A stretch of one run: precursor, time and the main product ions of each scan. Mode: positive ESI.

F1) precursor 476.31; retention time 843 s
mz=105.0339; int=20 | mz=106.0523; int=8 | mz=107.0862; int=3 | mz=113.0601; int=100 | mz=114.0633; int=6 | mz=121.0651; int=4 | mz=121.1012; int=4 | mz=131.0706; int=4 | mz=133.0860; int=73 | mz=134.0895; int=5 | mz=139.0756; int=3 | mz=149.0962; int=3 | mz=151.1121; int=5 | mz=153.0912; int=3 | mz=167.0703; int=12 | mz=169.1011; int=17 | mz=173.0596; int=10 | mz=175.0755; int=8 | mz=177.0885; int=3 | mz=177.1126; int=16 | mz=179.1067; int=8 | mz=195.1020; int=3 | mz=197.0965; int=4 | mz=197.1171; int=14 | mz=211.1480; int=27 | mz=212.1509; int=3 | mz=221.1344; int=3 | mz=225.0427; int=3 | mz=239.0928; int=3 | mz=239.1272; int=7 | mz=239.1474; int=3 | mz=241.1430; int=8 | mz=255.1375; int=8 | mz=269.1170; int=3 | mz=283.1324; int=3 | mz=299.0626; int=3

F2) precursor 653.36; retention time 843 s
mz=149.0597; int=7 | mz=149.0963; int=8 | mz=151.0756; int=6 | mz=151.1118; int=26 | mz=153.0909; int=9 | mz=167.0703; int=16 | mz=169.1011; int=24 | mz=169.1224; int=8 | mz=173.0598; int=25 | mz=175.0754; int=11 | mz=177.0907; int=9 | mz=177.1125; int=24 | mz=179.1068; int=48 | mz=195.0805; int=7 | mz=195.1014; int=10 | mz=197.0969; int=6 | mz=197.1172; int=79 | mz=198.1206; int=12 | mz=211.1482; int=35 | mz=212.1512; int=7 | mz=217.0854; int=8 | mz=221.1342; int=8 | mz=225.1121; int=7 | mz=227.2005; int=7 | mz=237.1283; int=9 | mz=239.1274; int=24 | mz=240.1301; int=14 | mz=241.1434; int=100 | mz=242.1465; int=16 | mz=255.1387; int=9 | mz=283.1708; int=7 | mz=285.1112; int=9 | mz=367.2134; int=7 | mz=379.1763; int=7 | mz=521.2738; int=8 | mz=651.3327; int=7

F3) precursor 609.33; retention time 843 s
mz=133.0860; int=100 | mz=134.0896; int=7 | mz=149.0598; int=8 | mz=151.1116; int=20 | mz=153.0905; int=9 | mz=167.0704; int=16 | mz=169.1013; int=19 | mz=173.0597; int=18 | mz=175.0757; int=9 | mz=177.0907; int=7 | mz=177.1125; int=27 | mz=179.1067; int=34 | mz=195.0807; int=7 | mz=195.1018; int=8 | mz=197.0971; int=10 | mz=197.1170; int=77 | mz=198.1205; int=10 | mz=211.1481; int=22 | mz=227.2004; int=7 | mz=239.0922; int=17 | mz=239.1251; int=20 | mz=240.1316; int=13 | mz=241.1226; int=7 | mz=241.1434; int=78 | mz=242.1476; int=13 | mz=254.1329; int=6 | mz=283.1711; int=8 | mz=285.0093; int=29 | mz=285.1110; int=10 | mz=299.0609; int=17 | mz=327.1969; int=7 | mz=355.0700; int=36 | mz=356.0709; int=12 | mz=367.2125; int=7 | mz=437.2351; int=7 | mz=521.2777; int=9

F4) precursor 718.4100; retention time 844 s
mz=149.0600; int=26 | mz=151.1114; int=21 | mz=153.0911; int=28 | mz=167.0707; int=45 | mz=169.1009; int=40 | mz=171.1169; int=35 | mz=173.0599; int=80 | mz=175.0748; int=31 | mz=177.1117; int=72 | mz=179.1066; int=33 | mz=187.1120; int=29 | mz=189.0910; int=38 | mz=195.0799; int=27 | mz=197.0956; int=57 | mz=197.1164; int=33 | mz=199.1115; int=21 | mz=203.1068; int=20 | mz=211.1484; int=22 | mz=213.0915; int=19 | mz=215.1069; int=29 | mz=217.0861; int=100 | mz=225.0900; int=35 | mz=225.1115; int=25 | mz=227.2005; int=42 | mz=239.1268; int=51 | mz=241.1213; int=29 | mz=241.1426; int=46 | mz=243.1016; int=21 | mz=243.1402; int=30 | mz=269.1170; int=24 | mz=283.1763; int=18 | mz=285.1118; int=32 | mz=287.1273; int=73 | mz=289.1438; int=44 | mz=317.2118; int=18 | mz=367.2123; int=33

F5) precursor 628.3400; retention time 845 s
mz=133.0861; int=100 | mz=149.0599; int=8 | mz=151.0755; int=7 | mz=151.1116; int=8 | mz=153.0910; int=11 | mz=167.0704; int=19 | mz=169.1012; int=16 | mz=171.1170; int=7 | mz=173.0598; int=34 | mz=175.0757; int=9 | mz=177.1128; int=26 | mz=179.1066; int=10 | mz=187.1120; int=10 | mz=195.0802; int=15 | mz=197.0959; int=17 | mz=197.1168; int=11 | mz=211.1483; int=18 | mz=213.0913; int=7 | mz=215.1069; int=12 | mz=217.0862; int=10 | mz=223.0761; int=12 | mz=225.0905; int=9 | mz=227.2005; int=33 | mz=237.1287; int=7 | mz=239.1056; int=9 | mz=239.1273; int=14 | mz=241.1218; int=11 | mz=241.1434; int=12 | mz=243.1013; int=8 | mz=255.1378; int=21 | mz=269.1167; int=7 | mz=285.1121; int=24 | mz=287.1271; int=23 | mz=301.1441; int=11 | mz=345.1689; int=7 | mz=367.2127; int=9

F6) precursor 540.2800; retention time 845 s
mz=113.0600; int=100 | mz=114.0633; int=8 | mz=133.0860; int=49 | mz=149.0598; int=5 | mz=151.0753; int=5 | mz=151.1117; int=4 | mz=153.0908; int=4 | mz=167.0701; int=16 | mz=169.1013; int=6 | mz=173.0598; int=14 | mz=177.1126; int=13 | mz=179.1062; int=6 | mz=195.0805; int=10 | mz=197.0961; int=7 | mz=197.1170; int=7 | mz=203.1061; int=4 | mz=211.1478; int=6 | mz=213.0912; int=5 | mz=223.0761; int=7 | mz=225.0906; int=4 | mz=227.2003; int=19 | mz=239.1273; int=4 | mz=241.0861; int=6 | mz=241.1216; int=4 | mz=241.1435; int=6 | mz=255.1380; int=7 | mz=257.1163; int=4 | mz=283.1757; int=5 | mz=285.1115; int=17 | mz=286.1145; int=4 | mz=287.1268; int=7 | mz=293.1394; int=4 | mz=299.0606; int=4 | mz=300.0617; int=4 | mz=301.0590; int=5 | mz=301.1425; int=5

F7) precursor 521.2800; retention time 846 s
mz=113.0600; int=100 | mz=114.0634; int=7 | mz=121.0651; int=5 | mz=133.0860; int=62 | mz=149.0447; int=7 | mz=149.0594; int=5 | mz=151.1113; int=6 | mz=155.0855; int=6 | mz=157.0754; int=6 | mz=167.0551; int=9 | mz=167.0699; int=11 | mz=169.1011; int=30 | mz=170.1045; int=4 | mz=173.0597; int=8 | mz=177.1128; int=13 | mz=179.1066; int=10 | mz=183.1168; int=4 | mz=195.0798; int=5 | mz=197.0959; int=7 | mz=197.1165; int=18 | mz=211.1481; int=56 | mz=212.1513; int=10 | mz=221.1333; int=7 | mz=227.1998; int=4 | mz=239.1476; int=6 | mz=241.1211; int=5 | mz=241.1425; int=12 | mz=255.1378; int=13 | mz=269.1165; int=4 | mz=281.0509; int=4 | mz=283.1697; int=5 | mz=285.1113; int=6 | mz=299.0616; int=31 | mz=300.0620; int=12 | mz=301.0593; int=8 | mz=344.9764; int=7

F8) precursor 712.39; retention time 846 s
mz=105.0340; int=17 | mz=106.0523; int=2 | mz=109.0652; int=2 | mz=113.0601; int=100 | mz=114.0633; int=7 | mz=133.0861; int=34 | mz=134.0893; int=2 | mz=149.0598; int=2 | mz=149.0961; int=2 | mz=151.1117; int=2 | mz=153.0910; int=4 | mz=167.0705; int=6 | mz=169.1013; int=3 | mz=173.0598; int=9 | mz=175.0756; int=7 | mz=177.1123; int=6 | mz=179.1065; int=3 | mz=195.0808; int=2 | mz=197.1175; int=3 | mz=211.1482; int=3 | mz=219.1013; int=3 | mz=239.1282; int=4 | mz=241.1428; int=3 | mz=255.1390; int=3 | mz=257.1172; int=2 | mz=295.1685; int=3 | mz=323.1624; int=2 | mz=341.1753; int=2 | mz=413.1945; int=4

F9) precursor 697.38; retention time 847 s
mz=149.0598; int=5 | mz=149.0965; int=5 | mz=151.1119; int=25 | mz=153.0910; int=7 | mz=157.0860; int=5 | mz=167.0704; int=13 | mz=169.1011; int=15 | mz=169.1225; int=8 | mz=173.0598; int=19 | mz=175.0759; int=10 | mz=177.0909; int=8 | mz=177.1120; int=17 | mz=179.1067; int=41 | mz=180.1099; int=6 | mz=195.0803; int=6 | mz=195.1010; int=7 | mz=197.1172; int=74 | mz=198.1207; int=9 | mz=211.1481; int=21 | mz=217.0860; int=5 | mz=219.1022; int=5 | mz=221.1341; int=5 | mz=225.1117; int=6 | mz=237.1285; int=7 | mz=239.1271; int=27 | mz=239.1471; int=5 | mz=240.1309; int=13 | mz=241.1434; int=100 | mz=242.1467; int=15 | mz=255.1390; int=6 | mz=283.1711; int=7 | mz=285.1103; int=6 | mz=367.2149; int=5 | mz=379.1752; int=7 | mz=521.2736; int=5 | mz=695.3599; int=11

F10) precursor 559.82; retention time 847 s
mz=133.0860; int=38 | mz=134.0894; int=3 | mz=145.0647; int=3 | mz=149.0962; int=2 | mz=151.1121; int=2 | mz=153.0909; int=3 | mz=167.0703; int=8 | mz=169.0861; int=3 | mz=169.1014; int=4 | mz=171.0804; int=3 | mz=171.1379; int=4 | mz=173.0598; int=13 | mz=175.0754; int=4 | mz=175.1108; int=2 | mz=177.1123; int=8 | mz=179.1060; int=3 | mz=189.0910; int=16 | mz=190.0946; int=2 | mz=195.1017; int=4 | mz=197.0969; int=2 | mz=197.1175; int=3 | mz=203.1069; int=3 | mz=211.1483; int=8 | mz=212.1514; int=6 | mz=217.0859; int=100 | mz=218.0892; int=15 | mz=239.1273; int=10 | mz=255.1380; int=4 | mz=256.1412; int=6 | mz=293.1389; int=4 | mz=327.1975; int=2 | mz=379.1743; int=2

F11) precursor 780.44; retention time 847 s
mz=113.0601; int=100 | mz=114.0634; int=6 | mz=121.1015; int=4 | mz=131.0705; int=3 | mz=133.0861; int=40 | mz=134.0894; int=3 | mz=145.0647; int=3 | mz=149.0599; int=2 | mz=149.0962; int=5 | mz=151.1116; int=3 | mz=153.0910; int=4 | mz=157.0860; int=2 | mz=167.0705; int=6 | mz=169.1012; int=4 | mz=171.0805; int=2 | mz=173.0598; int=11 | mz=175.0754; int=4 | mz=177.0909; int=5 | mz=177.1121; int=8 | mz=179.1066; int=4 | mz=189.0911; int=11 | mz=195.1015; int=7 | mz=197.0962; int=3 | mz=197.1171; int=5 | mz=211.1484; int=5 | mz=212.1517; int=3 | mz=217.0860; int=35 | mz=218.0893; int=5 | mz=225.1118; int=2 | mz=239.1275; int=27 | mz=241.1220; int=2 | mz=241.1428; int=7 | mz=269.1162; int=3 | mz=277.1804; int=3 | mz=367.2122; int=7 | mz=379.1754; int=2

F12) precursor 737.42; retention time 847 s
mz=153.0909; int=5 | mz=157.0861; int=4 | mz=167.0705; int=8 | mz=167.1064; int=3 | mz=169.1014; int=3 | mz=171.0800; int=4 | mz=173.0598; int=17 | mz=174.0628; int=2 | mz=175.0756; int=6 | mz=177.0910; int=11 | mz=177.1123; int=12 | mz=179.1064; int=4 | mz=189.0910; int=28 | mz=190.0945; int=4 | mz=193.1222; int=4 | mz=195.0813; int=2 | mz=195.1015; int=18 | mz=197.0963; int=3 | mz=197.1172; int=4 | mz=203.1071; int=3 | mz=213.0919; int=2 | mz=215.1073; int=3 | mz=217.0859; int=100 | mz=218.0892; int=17 | mz=219.1001; int=3 | mz=221.1169; int=2 | mz=225.1120; int=3 | mz=239.1275; int=70 | mz=240.1312; int=7 | mz=241.1222; int=2 | mz=241.1430; int=7 | mz=269.1161; int=2 | mz=367.2135; int=5 | mz=379.1744; int=4 | mz=413.1937; int=2 | mz=437.2364; int=3

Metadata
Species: Theonella swinhoei
MS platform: Q Exactive
Preparation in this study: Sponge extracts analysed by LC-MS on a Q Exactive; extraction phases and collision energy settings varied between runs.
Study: Theonella swinhoei (white chemotype)
MassIVE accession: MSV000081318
